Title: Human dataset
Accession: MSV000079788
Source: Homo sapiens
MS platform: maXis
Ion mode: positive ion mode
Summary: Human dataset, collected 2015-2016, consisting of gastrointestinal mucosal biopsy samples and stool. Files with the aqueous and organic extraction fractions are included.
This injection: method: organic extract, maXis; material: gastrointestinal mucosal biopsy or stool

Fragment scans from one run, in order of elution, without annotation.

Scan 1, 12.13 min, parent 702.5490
121.113, 7;
125.096, 7;
184.074, 93;
184.122, 8;
218.152, 7;
266.279, 18;
279.269, 8;
308.309, 7;
311.272, 8;
313.275, 15;
337.281, 14;
339.290, 100;
340.297, 17;
341.294, 9;
351.248, 9;
364.264, 17;
387.207, 9;
420.326, 7;
438.295, 11;
563.534, 14;
564.555, 7;
650.355, 8

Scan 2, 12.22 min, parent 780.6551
104.118, 3;
146.997, 15;
184.093, 100;
185.094, 4;
361.313, 7;
362.315, 6;
363.329, 7;
389.348, 6;
390.344, 4;
392.325, 3;
420.368, 4;
597.553, 6;
598.549, 3;
599.555, 4;
721.543, 6;
723.581, 4

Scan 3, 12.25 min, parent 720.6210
184.083, 100;
185.086, 10;
327.297, 3;
361.289, 7;
577.546, 16;
578.549, 6;
579.563, 5;
718.608, 3;
720.614, 6

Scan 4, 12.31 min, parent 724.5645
95.089, 13;
109.105, 10;
121.107, 12;
123.125, 20;
155.016, 13;
171.122, 13;
184.084, 100;
185.086, 18;
185.144, 13;
203.194, 13;
261.280, 11;
266.299, 20;
269.243, 18;
279.283, 31;
280.285, 12;
287.255, 11;
361.294, 86;
362.294, 20;
363.305, 20;
364.282, 35;
585.544, 13;
721.624, 11

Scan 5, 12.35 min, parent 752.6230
105.080, 11;
146.999, 12;
161.146, 8;
161.165, 8;
164.021, 10;
184.090, 100;
185.094, 18;
186.098, 17;
203.196, 9;
269.253, 8;
294.343, 9;
307.324, 11;
337.303, 10;
361.308, 63;
362.307, 26;
363.326, 19;
387.326, 15;
392.324, 17;
466.370, 10;
611.602, 8;
613.610, 12;
749.684, 10

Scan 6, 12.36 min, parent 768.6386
120.974, 3;
125.012, 4;
146.996, 3;
155.024, 3;
184.090, 100;
185.094, 9;
186.095, 7;
341.334, 5;
626.568, 3;
627.588, 13;
628.589, 9;
629.612, 3;
709.580, 3;
711.594, 4;
766.644, 3

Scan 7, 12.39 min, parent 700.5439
95.088, 8;
123.122, 9;
135.119, 9;
149.138, 15;
169.202, 11;
169.908, 9;
184.080, 18;
231.215, 10;
261.265, 9;
265.253, 9;
266.291, 17;
279.276, 15;
284.312, 9;
313.287, 22;
337.282, 100;
338.284, 30;
339.297, 70;
340.297, 23;
364.269, 42;
438.312, 23;
559.515, 10;
560.509, 12

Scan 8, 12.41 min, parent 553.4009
112.998, 7;
115.091, 9;
119.083, 9;
123.114, 7;
177.113, 6;
184.119, 6;
221.755, 9;
226.178, 6;
241.159, 6;
254.279, 7;
263.203, 10;
264.272, 6;
290.182, 8;
296.303, 6;
313.185, 100;
314.189, 12;
315.183, 9;
343.215, 7;
407.220, 7;
436.136, 7;
550.628, 8;
553.396, 33

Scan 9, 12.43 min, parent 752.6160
109.107, 10;
119.095, 11;
120.981, 9;
121.108, 13;
125.005, 10;
131.098, 11;
171.129, 10;
184.088, 100;
185.094, 26;
185.144, 10;
186.093, 14;
187.168, 10;
203.195, 15;
337.305, 9;
361.300, 90;
362.304, 20;
363.315, 23;
387.320, 13;
389.341, 10;
390.311, 11;
392.323, 22;
613.602, 16

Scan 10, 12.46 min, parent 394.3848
81.106, 2;
96.095, 2;
134.109, 13;
143.006, 2;
175.007, 2;
181.074, 2;
182.132, 2;
184.090, 26;
195.090, 3;
235.064, 2;
236.258, 3;
252.094, 2;
264.293, 9;
265.301, 2;
297.339, 2;
305.282, 2;
322.279, 4;
323.292, 10;
324.288, 2;
351.220, 2;
351.276, 2;
394.385, 100

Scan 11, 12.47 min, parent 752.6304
109.110, 9;
119.098, 11;
120.096, 8;
121.113, 8;
135.131, 10;
171.132, 12;
175.164, 11;
184.091, 100;
185.093, 16;
203.198, 11;
269.246, 13;
271.262, 9;
294.343, 10;
337.306, 16;
361.308, 60;
362.312, 24;
363.323, 31;
389.344, 11;
392.331, 18;
611.590, 12;
612.591, 8;
613.610, 16

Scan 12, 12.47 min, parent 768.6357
119.098, 4;
125.011, 5;
146.994, 8;
147.135, 3;
164.026, 5;
184.091, 100;
185.097, 9;
195.021, 4;
203.203, 4;
289.249, 3;
341.337, 10;
342.338, 6;
361.305, 3;
625.587, 5;
626.583, 3;
627.594, 13;
628.594, 11;
629.605, 7;
631.645, 3;
709.574, 6;
711.588, 3;
768.644, 4

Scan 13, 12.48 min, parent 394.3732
116.075, 1;
125.007, 4;
133.098, 2;
134.105, 18;
134.133, 2;
135.087, 1;
135.109, 4;
149.032, 3;
177.171, 2;
184.085, 15;
185.018, 2;
185.090, 2;
252.185, 2;
264.286, 8;
265.290, 3;
281.237, 2;
322.276, 5;
323.229, 2;
323.281, 6;
324.275, 2;
340.382, 1;
394.372, 100

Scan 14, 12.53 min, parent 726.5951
119.096, 18;
131.095, 18;
133.108, 16;
165.169, 14;
189.183, 14;
279.295, 24;
284.319, 14;
294.342, 14;
306.303, 15;
307.325, 24;
335.282, 18;
337.298, 72;
338.300, 20;
339.312, 100;
361.304, 63;
362.302, 20;
363.315, 49;
364.300, 27;
392.318, 39;
415.240, 15;
587.583, 15;
589.611, 15

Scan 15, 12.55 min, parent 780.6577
95.096, 4;
119.099, 6;
121.114, 4;
125.012, 5;
131.100, 3;
146.997, 4;
184.090, 100;
185.094, 5;
307.324, 4;
361.303, 17;
362.310, 4;
363.321, 7;
387.326, 10;
389.346, 12;
390.338, 7;
392.321, 7;
420.361, 5;
599.549, 6;
639.626, 4;
641.639, 7;
723.562, 8;
724.552, 4

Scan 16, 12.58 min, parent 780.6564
121.112, 6;
146.995, 12;
165.175, 6;
184.090, 100;
185.096, 10;
189.190, 6;
307.329, 7;
335.372, 6;
339.317, 7;
361.307, 33;
362.312, 15;
363.321, 10;
387.327, 15;
389.343, 17;
390.340, 12;
420.361, 12;
577.578, 8;
599.564, 6;
605.601, 6;
638.597, 6;
639.624, 8;
641.641, 11

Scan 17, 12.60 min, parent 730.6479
95.096, 5;
97.112, 5;
107.096, 5;
109.113, 6;
121.115, 7;
184.091, 100;
294.341, 10;
307.328, 13;
308.329, 5;
309.336, 7;
310.340, 6;
337.307, 19;
338.318, 10;
339.322, 95;
340.325, 22;
341.326, 5;
392.330, 24;
393.327, 5;
587.593, 6;
589.615, 17;
591.624, 12;
592.634, 9

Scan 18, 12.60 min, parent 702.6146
95.099, 8;
109.112, 8;
121.115, 8;
135.130, 7;
147.132, 12;
163.164, 8;
184.092, 19;
263.261, 9;
265.275, 9;
266.307, 7;
279.295, 22;
282.307, 7;
313.304, 22;
337.305, 24;
339.323, 100;
340.326, 24;
341.326, 12;
364.293, 28;
365.309, 9;
561.574, 14;
563.605, 19;
564.611, 11

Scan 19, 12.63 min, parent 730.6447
107.094, 6;
121.113, 5;
123.132, 5;
184.091, 98;
247.264, 5;
265.279, 9;
294.347, 7;
307.329, 11;
308.327, 8;
310.347, 6;
337.306, 27;
338.310, 15;
339.323, 100;
340.325, 24;
364.333, 5;
390.319, 7;
392.331, 20;
393.326, 6;
589.611, 13;
590.618, 8;
591.618, 15;
592.612, 7

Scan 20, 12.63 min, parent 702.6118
111.128, 5;
135.131, 6;
137.146, 5;
163.168, 7;
184.090, 11;
195.115, 5;
247.267, 10;
265.279, 6;
266.308, 18;
279.297, 16;
280.299, 5;
307.313, 6;
311.285, 6;
313.304, 15;
314.312, 8;
337.301, 16;
339.322, 100;
340.323, 21;
341.338, 7;
364.293, 17;
561.567, 10;
563.598, 11

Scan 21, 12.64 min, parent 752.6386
105.079, 10;
119.099, 11;
129.068, 8;
147.130, 12;
149.151, 9;
155.023, 8;
184.093, 100;
185.096, 20;
186.096, 14;
201.188, 10;
203.202, 27;
294.346, 9;
307.333, 16;
361.312, 91;
362.317, 31;
363.324, 21;
389.341, 16;
392.335, 32;
611.604, 11;
612.614, 9;
613.622, 21;
614.615, 12

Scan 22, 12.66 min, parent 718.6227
109.114, 4;
121.113, 4;
123.129, 5;
139.164, 4;
153.145, 4;
184.093, 100;
185.090, 5;
239.265, 5;
265.282, 7;
276.149, 4;
282.144, 4;
282.307, 5;
310.350, 5;
327.318, 5;
339.328, 12;
340.329, 8;
378.317, 4;
478.469, 5;
577.580, 41;
578.586, 14;
579.594, 15;
716.671, 5

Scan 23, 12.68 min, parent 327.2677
98.997, 14;
121.112, 11;
159.142, 12;
186.134, 11;
199.163, 13;
206.170, 12;
210.947, 12;
214.004, 12;
230.913, 15;
233.934, 12;
243.898, 11;
247.271, 12;
259.239, 13;
266.143, 12;
267.185, 17;
280.221, 14;
282.144, 12;
285.335, 11;
312.240, 11;
325.249, 25;
325.343, 11;
327.269, 100

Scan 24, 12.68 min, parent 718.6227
109.113, 8;
125.015, 7;
149.149, 7;
184.095, 100;
184.141, 7;
185.098, 7;
239.264, 15;
265.290, 8;
282.305, 7;
308.329, 5;
313.313, 8;
325.309, 7;
327.316, 7;
339.332, 11;
340.337, 8;
392.352, 6;
519.320, 5;
575.563, 8;
577.586, 40;
578.598, 30;
579.603, 15;
715.659, 6

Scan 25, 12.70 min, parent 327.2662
105.078, 11;
113.110, 11;
125.117, 12;
156.159, 11;
163.170, 10;
165.135, 12;
169.178, 10;
180.124, 11;
186.130, 15;
211.151, 13;
228.916, 11;
233.213, 12;
233.926, 12;
235.920, 12;
242.044, 11;
245.907, 10;
254.205, 10;
279.212, 12;
310.247, 12;
324.862, 15;
325.251, 23;
327.267, 100

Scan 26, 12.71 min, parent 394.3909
113.061, 5;
114.048, 5;
119.905, 5;
125.014, 11;
134.112, 21;
135.064, 5;
149.037, 5;
178.187, 5;
184.095, 69;
185.095, 13;
206.141, 5;
223.160, 5;
247.124, 5;
247.199, 5;
264.300, 27;
265.300, 8;
323.298, 9;
340.289, 5;
349.271, 5;
369.409, 5;
390.250, 6;
394.391, 100

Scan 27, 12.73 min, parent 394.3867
106.088, 6;
125.012, 11;
134.109, 19;
143.936, 7;
149.039, 12;
151.165, 6;
166.081, 9;
176.937, 6;
184.092, 78;
185.092, 8;
233.146, 6;
264.295, 31;
265.292, 9;
265.312, 6;
284.324, 8;
323.300, 12;
340.390, 6;
347.251, 8;
349.275, 9;
377.359, 6;
379.232, 6;
394.386, 100

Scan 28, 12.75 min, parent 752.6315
119.095, 14;
133.116, 12;
135.130, 10;
149.146, 9;
164.025, 9;
184.090, 77;
185.091, 10;
203.198, 22;
294.341, 14;
307.329, 27;
308.327, 12;
330.317, 11;
361.308, 100;
362.313, 38;
363.321, 40;
389.343, 15;
390.343, 15;
392.326, 39;
393.334, 11;
611.601, 15;
613.612, 18;
614.622, 14

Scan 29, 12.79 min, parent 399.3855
101.079, 11;
125.013, 26;
166.036, 11;
175.095, 12;
175.132, 13;
183.953, 12;
184.090, 100;
185.089, 18;
189.112, 11;
228.285, 11;
264.293, 20;
265.302, 16;
269.247, 11;
281.138, 13;
284.297, 11;
325.176, 15;
329.271, 22;
343.184, 11;
351.214, 18;
353.251, 11;
367.233, 11;
397.341, 12

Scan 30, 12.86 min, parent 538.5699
236.250, 3;
252.293, 17;
253.298, 5;
256.288, 3;
264.294, 100;
265.296, 30;
266.302, 5;
282.306, 21;
283.311, 6;
520.546, 6

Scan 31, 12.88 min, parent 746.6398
96.099, 3;
107.098, 5;
109.112, 6;
111.126, 4;
123.129, 4;
125.010, 3;
184.090, 100;
184.128, 4;
185.095, 8;
205.215, 3;
247.259, 3;
265.276, 12;
308.322, 7;
310.349, 5;
339.317, 8;
341.335, 5;
361.303, 5;
603.591, 17;
604.590, 9;
605.606, 75;
606.614, 31;
607.614, 8

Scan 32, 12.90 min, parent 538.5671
252.294, 14;
264.292, 100;
265.295, 32;
282.305, 18;
283.309, 7

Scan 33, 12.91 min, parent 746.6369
95.094, 5;
109.112, 12;
111.130, 7;
121.112, 6;
123.131, 9;
125.009, 6;
149.143, 6;
184.089, 100;
185.095, 6;
265.278, 9;
267.292, 7;
308.319, 11;
310.336, 6;
339.318, 7;
341.333, 6;
577.565, 8;
603.590, 19;
604.593, 15;
605.605, 93;
605.712, 6;
606.604, 41;
607.618, 17

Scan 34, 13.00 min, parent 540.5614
187.121, 4;
195.189, 5;
221.150, 5;
236.253, 8;
252.282, 11;
253.289, 5;
256.277, 16;
257.298, 5;
264.280, 100;
264.328, 5;
265.287, 17;
266.292, 16;
282.292, 19;
284.309, 11;
302.319, 6;
309.161, 5;
368.237, 5;
504.518, 4;
520.533, 5;
521.531, 5;
522.547, 14;
523.546, 9

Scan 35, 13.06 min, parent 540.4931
109.091, 12;
152.137, 5;
155.979, 5;
205.111, 4;
221.844, 5;
252.245, 8;
256.247, 8;
264.249, 100;
265.252, 26;
266.266, 10;
267.313, 6;
274.247, 5;
280.258, 5;
282.257, 13;
284.273, 8;
285.284, 6;
302.280, 7;
311.277, 4;
505.483, 5;
522.488, 10;
523.494, 7;
540.496, 5

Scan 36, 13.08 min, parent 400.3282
119.965, 7;
149.044, 7;
163.102, 9;
173.984, 7;
184.057, 16;
185.007, 8;
185.057, 8;
187.038, 7;
189.155, 8;
191.938, 8;
231.114, 10;
264.250, 15;
283.126, 8;
285.204, 7;
287.216, 10;
295.110, 9;
338.959, 9;
384.307, 7;
385.281, 7;
397.388, 10;
398.326, 12;
400.330, 100

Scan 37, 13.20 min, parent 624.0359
351.963, 3;
393.971, 5;
415.971, 4;
455.980, 4;
475.993, 4;
477.992, 8;
540.005, 15;
558.018, 6;
622.028, 100

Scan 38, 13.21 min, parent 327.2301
115.963, 10;
125.052, 8;
133.106, 8;
146.134, 9;
149.041, 8;
164.016, 8;
165.117, 9;
200.977, 9;
207.133, 9;
215.887, 8;
232.860, 11;
233.893, 13;
235.885, 8;
237.141, 8;
240.874, 8;
243.880, 8;
256.265, 14;
259.132, 8;
284.290, 8;
323.241, 8;
325.221, 9;
327.233, 100

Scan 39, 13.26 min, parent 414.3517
108.053, 7;
111.114, 7;
119.079, 13;
123.071, 7;
135.070, 7;
165.119, 7;
195.059, 7;
217.035, 7;
229.187, 7;
230.172, 6;
259.180, 10;
263.218, 7;
273.241, 7;
277.314, 10;
279.144, 7;
280.098, 6;
292.131, 6;
367.298, 7;
395.274, 10;
401.343, 9;
412.309, 9;
414.352, 100

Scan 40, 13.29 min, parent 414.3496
107.080, 11;
118.080, 12;
124.995, 9;
137.058, 9;
138.044, 11;
139.109, 10;
155.056, 10;
167.139, 10;
174.897, 11;
179.163, 10;
190.150, 9;
208.068, 11;
211.060, 9;
229.106, 10;
299.739, 11;
305.142, 11;
340.213, 11;
349.051, 11;
350.333, 11;
373.168, 11;
412.449, 11;
414.348, 100

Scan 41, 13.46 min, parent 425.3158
109.066, 79;
137.086, 94;
145.005, 80;
145.955, 72;
150.075, 65;
177.075, 94;
185.998, 70;
198.985, 79;
201.003, 100;
223.156, 75;
233.155, 82;
243.940, 87;
255.928, 84;
259.127, 71;
259.149, 85;
280.079, 76;
286.142, 75;
340.326, 70;
356.197, 66;
418.177, 73;
423.309, 65;
423.404, 100

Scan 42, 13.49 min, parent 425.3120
150.085, 77;
152.979, 76;
169.005, 76;
170.971, 73;
173.996, 80;
174.974, 87;
184.989, 67;
189.073, 70;
195.070, 73;
223.120, 71;
226.034, 71;
229.098, 75;
237.116, 75;
246.160, 66;
271.067, 82;
341.995, 71;
343.257, 100;
348.047, 86;
351.165, 70;
369.215, 96;
391.308, 78;
413.335, 75

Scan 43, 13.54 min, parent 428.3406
96.054, 7;
107.081, 9;
109.094, 9;
119.937, 7;
178.989, 8;
185.103, 6;
188.987, 8;
220.122, 7;
225.069, 8;
269.234, 7;
283.019, 8;
288.162, 7;
288.766, 7;
336.131, 8;
342.079, 8;
356.214, 9;
383.241, 7;
398.202, 8;
412.326, 9;
426.237, 7;
426.325, 12;
428.342, 100

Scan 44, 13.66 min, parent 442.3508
142.999, 15;
153.999, 10;
158.093, 9;
172.087, 10;
199.043, 10;
200.822, 10;
211.127, 12;
246.161, 12;
257.911, 13;
261.010, 9;
295.102, 11;
313.100, 9;
327.174, 10;
332.188, 12;
335.154, 15;
367.140, 9;
397.150, 10;
399.206, 11;
405.252, 11;
439.326, 16;
439.472, 11;
442.350, 100

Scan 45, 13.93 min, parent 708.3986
166.129, 8;
336.225, 7;
363.102, 8;
384.910, 7;
397.022, 7;
439.135, 27;
440.143, 13;
495.193, 90;
496.187, 49;
551.241, 82;
552.244, 38;
552.322, 7;
553.253, 18;
607.300, 100;
607.416, 8;
608.299, 35;
609.294, 16;
663.352, 69;
663.532, 9;
664.349, 59;
665.353, 12;
706.388, 17

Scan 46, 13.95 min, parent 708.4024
246.736, 6;
291.192, 5;
363.110, 5;
427.117, 6;
439.140, 29;
495.190, 100;
496.195, 39;
497.204, 6;
499.057, 5;
550.012, 9;
551.241, 93;
551.320, 12;
552.245, 48;
553.255, 22;
607.297, 100;
608.299, 48;
609.294, 16;
663.350, 93;
664.357, 64;
664.450, 6;
665.352, 12;
666.367, 6

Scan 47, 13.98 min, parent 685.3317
261.143, 7;
262.020, 9;
301.132, 7;
319.079, 9;
330.162, 8;
349.072, 8;
364.137, 10;
441.138, 7;
475.102, 7;
476.468, 7;
493.283, 6;
503.238, 8;
512.690, 9;
551.247, 7;
553.255, 6;
554.266, 7;
563.216, 7;
577.690, 6;
681.630, 7;
683.146, 8;
683.346, 11;
685.329, 100

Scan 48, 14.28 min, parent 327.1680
118.941, 9;
150.000, 11;
159.031, 10;
186.182, 10;
194.836, 10;
197.116, 11;
210.841, 10;
211.065, 9;
212.844, 9;
216.864, 11;
220.818, 9;
228.890, 12;
230.817, 13;
238.052, 8;
239.102, 10;
256.842, 8;
259.838, 9;
297.087, 10;
311.247, 10;
325.155, 16;
325.264, 9;
327.166, 100

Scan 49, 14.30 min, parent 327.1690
62.895, 8;
115.947, 15;
116.949, 8;
163.054, 11;
171.965, 10;
174.098, 9;
174.962, 8;
186.189, 8;
192.844, 9;
210.840, 8;
220.822, 9;
233.859, 17;
235.874, 9;
249.101, 9;
257.148, 9;
262.859, 10;
263.095, 8;
264.102, 8;
283.101, 10;
308.093, 8;
325.143, 18;
327.169, 100

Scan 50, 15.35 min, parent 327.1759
115.961, 10;
170.979, 10;
171.008, 11;
175.937, 10;
192.847, 8;
206.846, 7;
210.830, 7;
217.113, 8;
220.878, 10;
224.851, 7;
230.854, 8;
233.864, 9;
234.858, 8;
235.095, 9;
240.837, 9;
245.830, 8;
262.839, 8;
265.864, 8;
279.863, 8;
284.242, 10;
325.161, 18;
327.175, 100

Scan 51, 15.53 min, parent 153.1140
69.079, 9;
96.064, 9;
97.063, 10;
98.075, 9;
109.058, 5;
111.073, 7;
122.071, 7;
125.089, 11;
135.039, 5;
137.090, 8;
138.084, 7;
153.115, 100

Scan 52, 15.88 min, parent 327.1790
115.947, 22;
116.951, 10;
135.093, 10;
201.095, 9;
215.848, 10;
216.872, 14;
220.868, 11;
223.844, 10;
224.118, 9;
233.862, 18;
234.872, 13;
241.829, 9;
248.084, 9;
249.053, 10;
261.852, 9;
279.125, 10;
283.161, 13;
286.825, 10;
291.065, 10;
325.165, 30;
325.195, 16;
327.177, 100

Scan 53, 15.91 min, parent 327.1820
97.010, 11;
100.945, 11;
116.954, 12;
158.042, 14;
158.948, 12;
183.032, 13;
185.855, 11;
187.041, 12;
201.052, 11;
204.819, 10;
210.849, 12;
210.985, 11;
220.153, 11;
222.832, 10;
233.863, 19;
239.127, 11;
244.855, 11;
245.850, 11;
267.149, 12;
325.160, 18;
325.280, 14;
327.183, 100

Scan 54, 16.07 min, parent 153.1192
94.053, 8;
94.932, 4;
96.070, 21;
97.062, 4;
98.069, 12;
109.024, 6;
110.068, 5;
111.074, 12;
125.091, 18;
134.080, 5;
136.082, 5;
137.074, 5;
137.091, 4;
138.110, 8;
153.121, 100

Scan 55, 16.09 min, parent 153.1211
96.067, 13;
98.072, 9;
109.070, 10;
110.075, 8;
111.082, 18;
112.032, 8;
123.073, 6;
125.094, 19;
126.103, 6;
127.108, 9;
127.159, 4;
136.079, 8;
137.091, 6;
138.095, 8;
153.120, 100

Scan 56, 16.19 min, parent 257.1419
103.045, 11;
111.074, 11;
117.944, 10;
122.065, 10;
127.023, 12;
136.032, 10;
153.032, 18;
154.045, 15;
155.055, 9;
167.051, 23;
168.049, 15;
169.077, 10;
172.081, 9;
173.073, 9;
181.151, 15;
201.195, 9;
202.082, 9;
212.104, 12;
239.134, 100;
240.142, 22;
245.148, 10;
255.155, 12

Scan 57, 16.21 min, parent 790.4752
135.103, 5;
149.120, 4;
184.054, 84;
185.058, 9;
186.053, 5;
265.224, 9;
266.227, 7;
267.243, 9;
341.269, 9;
342.278, 6;
352.248, 6;
354.258, 6;
421.213, 4;
421.242, 3;
422.178, 4;
603.464, 12;
604.469, 8;
605.486, 100;
606.490, 61;
607.489, 12;
608.479, 4;
788.525, 7

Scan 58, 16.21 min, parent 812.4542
110.010, 3;
120.954, 9;
146.965, 7;
184.054, 76;
185.057, 4;
207.977, 100;
208.977, 4;
337.241, 4;
376.247, 4;
441.201, 4;
605.485, 13;
606.485, 10;
627.465, 16;
628.470, 7;
629.482, 5;
630.482, 7;
631.519, 3;
725.430, 4;
751.437, 4;
752.434, 3;
810.513, 4;
812.458, 10

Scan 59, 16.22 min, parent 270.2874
100.101, 12;
115.049, 12;
141.825, 12;
153.073, 12;
172.090, 13;
184.164, 12;
186.122, 12;
186.204, 16;
188.074, 11;
188.099, 11;
189.093, 33;
190.081, 12;
196.068, 16;
197.088, 12;
205.830, 13;
208.155, 12;
216.938, 12;
227.153, 12;
229.932, 13;
230.116, 19;
268.186, 12;
270.287, 100

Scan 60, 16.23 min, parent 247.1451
107.050, 13;
124.076, 100;
125.077, 10;
148.074, 35;
149.077, 4;
165.099, 18;
189.095, 4
